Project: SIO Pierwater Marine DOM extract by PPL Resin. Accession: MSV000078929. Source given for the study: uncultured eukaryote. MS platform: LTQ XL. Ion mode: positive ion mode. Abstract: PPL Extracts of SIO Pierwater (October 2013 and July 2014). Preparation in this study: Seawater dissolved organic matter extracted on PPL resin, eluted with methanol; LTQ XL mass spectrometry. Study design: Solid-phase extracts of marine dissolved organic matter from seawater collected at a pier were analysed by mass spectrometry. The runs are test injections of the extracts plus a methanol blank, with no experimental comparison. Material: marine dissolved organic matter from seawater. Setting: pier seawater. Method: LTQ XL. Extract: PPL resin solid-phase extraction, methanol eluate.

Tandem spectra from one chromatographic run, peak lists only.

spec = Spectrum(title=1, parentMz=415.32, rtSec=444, mz_array=np.array([383.187, 397.209, 371.274, 355.179, 379.275, 398.349, 341.215, 327.288, 353.346, 384.304]), intensity_array=np.array([999, 720, 251, 232, 168, 149, 102, 100, 96, 90]))

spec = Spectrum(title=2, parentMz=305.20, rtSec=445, mz_array=np.array([273.185, 287.169, 245.167, 277.224, 261.146, 259.210, 288.176, 263.213, 212.271, 289.986]), intensity_array=np.array([999, 795, 362, 353, 181, 180, 162, 135, 87, 84]))

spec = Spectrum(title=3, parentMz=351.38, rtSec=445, mz_array=np.array([319.223, 333.273, 291.080, 277.102, 307.369, 323.285, 315.250, 305.363, 287.132, 320.384]), intensity_array=np.array([999, 779, 470, 323, 248, 245, 101, 100, 96, 77]))

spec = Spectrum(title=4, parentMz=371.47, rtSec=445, mz_array=np.array([339.226, 353.280, 354.246, 311.246, 327.201, 297.172, 335.254, 343.325, 321.260, 340.338]), intensity_array=np.array([999, 850, 350, 333, 268, 252, 202, 124, 114, 110]))

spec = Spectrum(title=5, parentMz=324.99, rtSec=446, mz_array=np.array([292.202, 306.261, 307.230, 250.047, 264.274, 297.289, 293.240, 251.269, 265.240, 280.222]), intensity_array=np.array([999, 838, 514, 250, 232, 228, 223, 182, 173, 138]))

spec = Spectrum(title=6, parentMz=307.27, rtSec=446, mz_array=np.array([289.208, 275.283, 247.253, 279.169, 290.218, 276.202, 248.164, 233.258, 263.215, 261.195]), intensity_array=np.array([999, 861, 411, 364, 290, 256, 199, 192, 179, 175]))

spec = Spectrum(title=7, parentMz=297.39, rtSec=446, mz_array=np.array([265.105, 279.190, 237.123, 280.295, 266.219, 269.142, 223.212, 251.253, 238.248, 261.144]), intensity_array=np.array([999, 597, 300, 290, 226, 179, 173, 157, 122, 109]))

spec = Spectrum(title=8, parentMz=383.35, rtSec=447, mz_array=np.array([351.290, 365.342, 323.210, 309.279, 339.295, 321.249, 347.274, 355.212, 337.232, 295.271]), intensity_array=np.array([999, 558, 411, 308, 183, 134, 109, 102, 82, 70]))

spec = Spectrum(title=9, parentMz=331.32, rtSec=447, mz_array=np.array([299.249, 313.213, 271.200, 303.180, 314.228, 287.309, 257.171, 289.248, 285.287, 275.312]), intensity_array=np.array([999, 756, 342, 287, 211, 196, 177, 142, 139, 121]))

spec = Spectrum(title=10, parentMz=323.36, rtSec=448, mz_array=np.array([305.122, 291.113, 295.229, 263.224, 249.087, 235.272, 267.042, 279.126, 273.065, 265.204]), intensity_array=np.array([999, 986, 457, 429, 229, 206, 167, 154, 151, 127]))

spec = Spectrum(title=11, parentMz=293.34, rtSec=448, mz_array=np.array([261.133, 275.170, 276.170, 262.213, 233.096, 265.253, 234.220, 249.248, 247.186, 250.257]), intensity_array=np.array([999, 655, 404, 324, 201, 140, 138, 138, 112, 109]))

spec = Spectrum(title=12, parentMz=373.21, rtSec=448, mz_array=np.array([355.307, 341.102, 313.237, 259.290, 242.274, 329.363, 345.247, 356.340, 299.117, 285.207]), intensity_array=np.array([999, 922, 548, 525, 290, 254, 251, 190, 188, 185]))
